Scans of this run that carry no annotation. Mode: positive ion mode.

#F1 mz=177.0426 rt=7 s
mz,intensity
54.9870,6
59.0603,7
71.9528,5
98.9733,100
119.0245,11
119.0874,6
134.0930,40
149.0192,29
159.0281,11
160.1077,10

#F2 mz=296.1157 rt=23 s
mz,intensity
96.9209,13
98.9180,11
112.8947,16
114.8923,100
116.8900,71
136.9385,12
138.9391,26
149.0214,34
184.0184,10
238.8793,12

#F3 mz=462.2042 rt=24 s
mz,intensity
112.8955,28
114.8924,16
116.8891,12
136.9393,15
200.0711,18
296.8695,13
342.9561,13
344.1783,20
363.9529,32
462.2024,100

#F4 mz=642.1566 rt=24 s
mz,intensity
112.8950,26
136.9395,42
292.0563,55
292.8749,46
300.9422,26
316.9173,34
538.8862,28
543.9021,28
562.9351,25
642.1546,100

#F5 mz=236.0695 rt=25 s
mz,intensity
136.9392,19
137.9433,14
138.9378,8
152.0610,5
179.0718,11
180.0803,47
192.0803,26
193.0878,14
194.0958,100
236.0699,5

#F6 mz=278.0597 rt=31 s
mz,intensity
81.0684,2
98.9750,4
115.0390,2
149.0222,50
158.9945,3
159.0318,3
205.0861,9
219.0575,2
229.1442,3
278.0598,100

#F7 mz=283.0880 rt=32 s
mz,intensity
181.0873,21
193.0869,31
194.0937,16
195.0990,44
225.0601,32
238.0680,30
238.1048,56
240.0836,51
241.0967,14
283.0894,100

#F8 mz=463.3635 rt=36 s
mz,intensity
88.1134,83
376.2589,16
463.3625,100

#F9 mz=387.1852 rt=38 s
mz,intensity
57.0718,1
83.0504,2
105.0704,26
121.0649,2
175.0149,43
227.0462,3
231.0778,7
275.0673,12
330.0744,2
331.1305,100

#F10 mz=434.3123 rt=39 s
mz,intensity
59.0628,16
119.0854,6
120.0889,3
121.0919,1
135.0801,2
136.0829,1
376.2584,2
389.1995,2
417.2163,13
434.3123,100

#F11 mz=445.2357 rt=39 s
mz,intensity
59.0626,100
157.1013,4
194.1166,6
224.1046,3
253.1942,19
271.2045,34
377.2581,3
399.2877,3
409.3066,3
427.2854,4

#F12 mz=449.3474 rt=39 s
mz,intensity
74.0976,21
133.0637,1
297.1328,1
298.1350,1
333.1359,1
376.2585,11
389.1973,2
431.3485,1
432.2053,1
449.3478,100

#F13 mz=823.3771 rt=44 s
mz,intensity
409.1757,15
437.1945,100
823.3784,33

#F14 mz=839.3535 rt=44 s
mz,intensity
425.1487,29
437.1946,1
453.1674,100
839.3516,18

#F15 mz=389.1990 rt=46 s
mz,intensity
175.0153,22
176.0187,15
177.0199,17
233.0834,4
276.0717,4
277.0734,9
331.1294,3
332.1336,27
333.1361,96
389.1989,100

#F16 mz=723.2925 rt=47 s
mz,intensity
336.0280,2
337.1040,100
337.1990,7
337.2357,15
409.1738,26
410.1759,2
425.1464,4
437.1921,4
453.1633,2
723.2892,38

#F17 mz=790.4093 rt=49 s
mz,intensity
331.1296,14
387.1925,100
398.2400,12
399.2449,15
404.2199,17
414.2368,4
415.2194,4
415.2419,3
773.3898,13
790.4028,25

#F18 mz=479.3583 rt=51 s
mz,intensity
88.1131,24
308.1970,1
374.2491,1
392.2540,6
393.1986,1
419.2055,1
461.3281,1
462.2230,1
477.8286,1
479.3589,100

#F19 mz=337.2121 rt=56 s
mz,intensity
59.0625,75
98.9740,24
133.0975,31
161.0940,28
216.9474,100
234.9612,37
238.1030,43
277.1738,50
305.2101,40
319.2643,74

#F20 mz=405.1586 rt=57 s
mz,intensity
83.0493,3
175.0144,23
176.0163,4
293.0339,26
331.1296,10
332.1339,31
349.0957,100
387.3309,3
388.1947,51
405.1584,45

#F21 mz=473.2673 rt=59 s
mz,intensity
59.0612,2
175.0140,12
227.0432,2
231.0771,4
275.0659,7
331.1283,75
387.1375,2
387.1921,100
455.3679,3
473.2654,42

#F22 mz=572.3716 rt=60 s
mz,intensity
100.1122,7
230.2459,59
331.1295,28
335.1265,8
387.1913,65
473.2670,38
490.2915,18
512.2717,9
555.4069,15
572.3693,100

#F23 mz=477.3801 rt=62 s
mz,intensity
88.1188,20
102.1275,100
250.1801,9
335.1288,15
336.2696,8
413.3356,11
417.1418,17
417.3330,20
421.1190,17
459.3914,30

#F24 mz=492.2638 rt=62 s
mz,intensity
88.1124,26
184.0737,43
251.0435,16
307.1087,20
363.1723,62
389.2132,17
419.2361,41
474.3177,12
475.2958,100
492.2591,58

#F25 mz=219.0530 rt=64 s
mz,intensity
54.9883,7
98.9751,100
116.9843,5
149.0943,7
158.9945,4
159.0321,30
174.1003,4
177.0457,10
189.1272,9
203.1406,5

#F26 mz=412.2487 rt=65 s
mz,intensity
55.0560,4
83.0905,5
88.1145,4
100.1113,100
310.1891,3
371.1541,5
376.3203,6
377.3038,5
395.3150,5
412.2468,50

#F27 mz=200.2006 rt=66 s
mz,intensity
54.9865,5
56.9677,2
71.9520,3
88.0775,2
98.9751,100
116.9879,5
140.0005,15
159.0328,11
177.0441,2
200.2016,11

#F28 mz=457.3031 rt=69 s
mz,intensity
59.0626,39
59.0733,5
149.1370,6
337.2015,36
355.2091,19
358.3107,10
374.9478,5
399.2510,8
403.3447,8
457.3028,100

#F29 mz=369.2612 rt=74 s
mz,intensity
133.0977,2
291.2650,1
295.2202,1
309.2107,2
309.2797,1
310.2735,2
327.0785,3
333.2435,1
351.2507,1
369.2601,100

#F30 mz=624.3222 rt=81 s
mz,intensity
104.1063,29
105.1097,4
461.2014,22
483.2467,49
503.1854,7
521.2122,5
542.3212,100
564.3047,12
566.3223,6
624.3223,73

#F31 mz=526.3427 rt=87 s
mz,intensity
104.1075,5
161.0181,3
337.2723,4
343.2814,2
385.2719,5
423.2473,3
425.1488,1
467.2735,37
508.2801,2
526.3474,100

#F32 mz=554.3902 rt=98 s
mz,intensity
104.1072,3
184.0725,12
478.3278,5
496.3396,100
519.4023,1
537.4290,1
554.3916,11

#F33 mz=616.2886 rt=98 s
mz,intensity
203.0057,7
262.0805,10
304.0225,2
433.2874,2
459.2476,3
513.1886,40
518.3190,11
534.2942,15
534.7842,2
616.2899,100

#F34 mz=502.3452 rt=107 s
mz,intensity
104.1072,5
161.0179,3
313.2734,4
339.2897,2
399.2476,5
405.3569,2
441.2367,2
443.2745,42
459.2482,11
502.3476,100

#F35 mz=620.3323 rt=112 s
mz,intensity
104.1075,6
184.0720,4
445.2023,4
457.2008,3
475.2123,3
485.2641,3
501.2299,4
504.2763,8
560.3040,13
620.3251,100

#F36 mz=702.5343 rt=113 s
mz,intensity
89.0602,2
133.0857,5
177.1120,3
262.0813,1
459.2779,1
503.3063,18
539.2054,5
642.3063,20
685.5144,4
702.5370,100

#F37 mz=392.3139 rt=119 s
mz,intensity
149.0226,20
150.0261,9
167.0327,2
221.1750,3
250.1770,3
262.1774,18
271.9403,2
276.1933,17
374.3048,9
392.3138,100

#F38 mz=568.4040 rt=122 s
mz,intensity
104.1068,3
184.0727,12
327.2914,2
492.3432,6
509.2722,2
510.3562,100

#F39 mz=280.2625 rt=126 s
mz,intensity
81.0708,2
121.0285,5
122.0319,4
149.0233,100
150.0267,100
205.0871,5
206.0893,12
245.2257,6
263.2377,13
280.2641,21

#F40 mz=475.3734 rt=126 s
mz,intensity
251.0474,8
295.1920,12
307.1093,23
313.2029,7
363.1728,24
414.9605,5
419.2393,17
439.3624,5
457.3591,9
475.3784,100

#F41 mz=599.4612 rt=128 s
mz,intensity
104.1100,2
217.1591,1
219.1743,12
436.2445,1
470.2290,8
531.2770,2
539.2863,1
539.3420,3
581.4594,7
599.4651,100

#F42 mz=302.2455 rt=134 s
mz,intensity
59.0651,1
180.9762,1
184.0706,1
225.2202,1
240.0984,1
253.2143,1
284.2979,2
285.2772,1
286.1789,1
302.2449,100

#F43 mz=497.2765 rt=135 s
mz,intensity
104.1077,10
184.0727,29
377.1971,100
395.2074,20
437.2086,14
437.2582,10
443.3973,9
461.3997,9
479.3286,12
497.2789,100

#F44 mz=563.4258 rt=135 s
mz,intensity
86.0980,2
162.9544,5
283.1877,8
301.2124,2
339.2511,8
503.2549,6
504.2554,26
507.2927,2
545.4455,2
563.4279,100

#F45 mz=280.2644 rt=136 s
mz,intensity
55.0560,3
81.0700,4
121.0275,5
149.0221,100
150.0256,98
205.0843,4
206.0883,14
245.2255,9
263.2363,18
280.2626,41

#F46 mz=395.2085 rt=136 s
mz,intensity
195.1227,40
295.1937,23
313.1674,100
335.1845,74
363.2868,62
377.1260,20
377.2247,37
377.3453,24
378.3284,82
395.2085,54

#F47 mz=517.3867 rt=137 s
mz,intensity
237.1447,12
239.1591,3
247.1720,1
293.2061,2
301.2153,2
303.2339,2
321.2379,5
457.1818,3
458.2749,1
517.3845,100

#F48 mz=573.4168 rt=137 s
mz,intensity
279.0571,2
279.2316,2
453.1837,28
471.1930,17
513.2433,2
513.3216,4
531.3391,1
537.4346,3
555.4455,12
573.4179,100

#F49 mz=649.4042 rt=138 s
mz,intensity
295.1942,2
319.1932,39
337.2047,10
393.2309,15
477.3521,1
546.3477,2
589.3322,2
589.3859,2
589.4061,4
649.4065,100

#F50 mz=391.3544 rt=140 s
mz,intensity
71.0889,3
121.0298,3
149.0227,100
167.0336,15
237.1825,4
251.2031,4
263.2842,4
265.2137,4
279.1575,7
391.3580,71

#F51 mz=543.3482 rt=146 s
mz,intensity
104.1071,14
162.9460,2
184.0725,5
341.3049,5
459.2186,3
506.2906,4
506.3598,14
507.3641,2
513.8093,6
543.3447,100

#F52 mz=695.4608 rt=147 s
mz,intensity
104.1076,11
203.0066,5
262.0805,6
554.3350,100
554.8362,44
562.3187,5
605.1888,9
635.4550,3
664.2680,5
695.4631,31

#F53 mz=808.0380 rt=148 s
mz,intensity
104.1062,3
487.2777,20
488.2777,2
546.3525,100
547.3558,18
808.0319,19

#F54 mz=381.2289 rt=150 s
mz,intensity
260.9590,1
289.2520,1
321.2103,100
339.2212,32
381.2291,4

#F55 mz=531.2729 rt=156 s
mz,intensity
119.0853,67
133.0663,14
235.1496,6
243.1013,3
261.1116,4
263.1309,9
397.2027,6
411.1886,3
472.3045,8
531.2747,100

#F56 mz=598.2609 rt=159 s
mz,intensity
239.0483,3
337.0242,2
393.0869,4
469.1185,7
525.1810,54
580.4341,2
580.4913,2
580.5022,2
581.2438,100
598.2688,12

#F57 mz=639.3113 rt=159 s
mz,intensity
337.0240,3
338.0270,4
394.0889,5
395.0916,4
471.1237,3
526.1835,10
527.1871,22
582.2476,20
583.2501,68
639.3132,100

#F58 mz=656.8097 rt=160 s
mz,intensity
581.2437,34
582.2458,11
583.2498,21
584.2523,27
637.3062,93
638.3101,24
639.3115,37
640.3152,100
654.3313,12
656.8112,20

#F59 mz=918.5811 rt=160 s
mz,intensity
282.2780,4
525.1815,4
581.2448,27
600.3160,2
637.3071,100
735.2750,2
918.5781,58

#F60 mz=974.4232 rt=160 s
mz,intensity
581.2432,14
637.3060,100
638.3090,22
639.3130,17
640.3133,7
654.3344,20
655.3383,7
656.3413,5
659.2876,65
974.4338,22

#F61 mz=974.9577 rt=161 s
mz,intensity
581.2429,14
637.3069,100
638.3107,20
654.3333,16
655.3365,3
659.2889,75
660.2924,14
966.4481,3
966.9518,3
974.9611,63

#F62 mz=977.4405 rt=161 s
mz,intensity
659.2881,100
659.7895,3
660.2921,22
977.4401,73

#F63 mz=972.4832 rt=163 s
mz,intensity
525.1809,2
581.2432,14
582.2471,2
637.3062,100
638.3098,19
654.3324,26
655.3361,5
972.4837,14

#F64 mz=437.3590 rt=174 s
mz,intensity
235.0680,8
261.0417,5
377.1262,26
392.2795,3
395.1367,6
401.3407,4
402.3463,4
419.3500,6
419.3881,4
437.3596,100

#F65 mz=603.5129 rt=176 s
mz,intensity
305.2639,1
321.2578,1
322.2750,1
323.2768,27
325.2699,2
543.3794,1
561.3923,1
585.4602,1
585.4894,2
603.5150,100

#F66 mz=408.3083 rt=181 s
mz,intensity
81.0189,13
178.1197,7
206.1508,10
220.1661,7
221.1748,64
250.1774,100
266.1725,37
362.3031,24
406.2928,17
408.3085,58

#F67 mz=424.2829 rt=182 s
mz,intensity
96.9930,4
222.1266,4
237.1482,49
239.1500,3
252.1384,4
266.1505,12
378.2721,4
392.3187,4
422.2665,14
424.2805,100

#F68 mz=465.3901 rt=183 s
mz,intensity
88.1169,2
301.1427,3
405.2217,6
405.2490,1
405.3704,3
419.3951,3
423.2450,1
447.3465,2
447.4151,2
465.3898,100

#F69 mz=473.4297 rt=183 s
mz,intensity
70.0676,2
88.0768,30
88.1126,100
244.1873,2
386.3192,2
413.2614,6
420.3951,4
456.3387,3
473.4285,61

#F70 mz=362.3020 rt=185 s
mz,intensity
88.1136,3
95.0876,4
120.1021,4
241.9849,3
253.2521,23
283.2609,3
327.2882,97
345.3007,45
345.3232,7
362.3042,100

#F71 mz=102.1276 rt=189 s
mz,intensity
57.0724,1
58.0668,5
60.0470,86
60.0836,33
72.0829,2
74.0974,3
102.1295,100

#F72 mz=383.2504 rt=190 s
mz,intensity
81.0709,1
301.1417,7
301.2854,1
313.2877,2
322.1787,2
323.2247,100
341.2357,38
351.2880,2
359.2437,4
383.2530,25

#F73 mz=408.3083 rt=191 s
mz,intensity
81.0197,13
195.1208,12
221.1744,69
249.2053,19
250.1766,100
266.1708,30
278.2070,17
362.3017,31
406.2935,20
408.3108,79

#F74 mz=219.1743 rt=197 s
mz,intensity
98.9758,48
105.0710,3
116.9870,4
119.0866,4
121.1040,5
133.1005,4
135.1196,5
159.0310,17
203.1423,24
219.1733,100

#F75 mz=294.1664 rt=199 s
mz,intensity
146.0701,16
161.0947,85
175.1046,16
203.1055,28
221.1180,55
235.1708,19
248.1624,100
266.1727,26
277.1800,31
294.1666,85

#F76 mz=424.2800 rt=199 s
mz,intensity
96.9925,11
222.1244,9
237.1487,78
266.1525,22
323.2289,33
341.2358,24
359.2454,7
378.2745,17
406.3668,10
424.2820,100

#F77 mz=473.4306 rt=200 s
mz,intensity
88.0756,20
88.1130,100
413.2687,3
473.4306,31

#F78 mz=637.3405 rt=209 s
mz,intensity
165.0302,2
297.1256,2
337.0234,2
353.1864,9
393.0864,3
525.1782,5
525.2137,4
581.2429,17
581.2764,14
637.3392,100

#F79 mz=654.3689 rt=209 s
mz,intensity
353.1869,6
393.0869,4
525.1837,5
525.2128,3
581.2409,20
581.2762,8
637.3058,100
637.3393,81
637.4045,3
654.3657,14

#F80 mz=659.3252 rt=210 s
mz,intensity
574.3791,1
599.2756,2
599.3661,1
599.4438,2
637.3071,1
650.9654,2
657.2198,1
659.3218,100

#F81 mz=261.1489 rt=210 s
mz,intensity
98.9752,100
98.9877,18
99.9796,37
107.0703,13
117.0606,8
140.0011,27
141.0026,17
159.0323,35
160.0001,6
160.0345,22

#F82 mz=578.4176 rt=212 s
mz,intensity
184.0731,17
391.3563,3
392.3616,5
525.4594,3
542.4650,5
543.4656,9
560.4006,10
560.4733,16
561.4902,4
578.4227,100

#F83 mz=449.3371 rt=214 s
mz,intensity
59.0619,100
153.1248,3
279.2309,4
348.2539,3
361.3021,3
367.2821,3
413.3359,2
431.3626,4
431.3859,6
449.3306,77

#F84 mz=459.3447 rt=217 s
mz,intensity
88.1165,1
123.0439,1
149.0225,11
301.1396,12
360.3040,3
399.3006,2
399.3260,4
410.3406,1
442.3640,1
459.3485,100

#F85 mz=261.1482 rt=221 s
mz,intensity
98.9750,100
99.9804,40
116.9882,7
140.0003,27
141.0075,21
158.9925,7
159.0324,27
160.0342,23
178.0034,7
201.0623,10

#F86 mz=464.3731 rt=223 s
mz,intensity
74.0974,77
88.1119,4
165.0906,7
171.1357,10
181.0288,8
382.3022,5
423.3235,33
446.4008,19
447.2849,56
464.3773,100

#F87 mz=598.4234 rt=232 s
mz,intensity
88.1126,41
262.9781,23
405.3727,100
429.3712,19
527.4835,13
538.9433,12
545.3885,24
545.4895,36
563.4988,26
581.5165,40

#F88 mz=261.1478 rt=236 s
mz,intensity
79.0638,7
98.9750,100
99.9777,44
140.0032,39
141.0039,29
158.9944,29
159.0336,53
160.0334,69
200.0569,23
201.0596,23

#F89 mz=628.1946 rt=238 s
mz,intensity
223.0624,35
266.9972,19
281.0513,22
341.0203,19
355.0706,100
371.1004,90
429.0872,12
445.1198,36
593.1578,16
628.1947,53

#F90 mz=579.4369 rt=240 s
mz,intensity
263.2371,1
301.1399,14
525.4630,1
526.4665,1
543.4773,2
544.4780,2
561.4850,9
562.4818,2
577.6544,1
579.4448,100

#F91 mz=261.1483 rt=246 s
mz,intensity
56.9650,10
98.9752,100
99.9791,44
116.9898,7
140.0009,31
141.0066,32
159.9977,13
160.0373,37
177.0454,13
226.1610,15

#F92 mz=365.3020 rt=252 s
mz,intensity
59.0621,1
84.0781,1
88.1128,12
185.0409,3
185.0521,1
203.0530,15
225.1617,1
320.3109,2
330.2528,2
365.3020,100

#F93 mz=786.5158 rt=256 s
mz,intensity
59.0625,9
184.0722,60
617.3110,7
619.3922,3
701.4059,3
750.4298,2
750.4491,3
786.5146,100

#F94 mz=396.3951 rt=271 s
mz,intensity
59.0617,92
121.1057,4
149.1297,3
313.2186,6
321.3161,19
337.2631,3
338.3402,100
379.3197,4
379.3512,17
396.3947,40

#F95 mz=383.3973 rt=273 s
mz,intensity
71.0844,5
81.0712,5
88.1130,3
135.1156,3
301.1407,100
301.1639,13
302.1403,8
321.3097,3
338.3410,8
383.3996,80

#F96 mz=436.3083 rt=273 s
mz,intensity
98.9760,2
149.0222,6
279.1587,2
372.2592,2
374.2744,6
376.2883,54
391.2837,5
392.2866,3
394.2992,21
436.3095,100

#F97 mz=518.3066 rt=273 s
mz,intensity
159.0660,3
180.9783,18
198.9907,2
359.1670,6
360.3240,100
381.3011,3
392.2904,3
458.2949,11
459.2465,4
483.2674,3

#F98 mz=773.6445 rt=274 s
mz,intensity
184.0733,3
376.2905,7
394.2979,3
435.4006,2
436.3101,100
454.3227,2
756.5556,1
773.6462,58

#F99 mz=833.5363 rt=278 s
mz,intensity
184.0719,6
219.1749,7
592.2661,17
648.3306,11
650.5133,4
704.3935,8
770.5031,4
815.5603,4
816.5082,4
833.5412,100

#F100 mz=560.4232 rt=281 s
mz,intensity
88.1130,29
361.1938,1
397.2972,2
473.3180,1
525.4175,1
526.8961,1
542.4643,3
543.3911,1
543.4810,1
560.4231,100

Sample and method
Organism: Homo sapiens
Preparation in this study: Serum lipid extraction.
Method: LC-QTOF positive mode
Clinical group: benign multiple sclerosis
Material: serum
Study: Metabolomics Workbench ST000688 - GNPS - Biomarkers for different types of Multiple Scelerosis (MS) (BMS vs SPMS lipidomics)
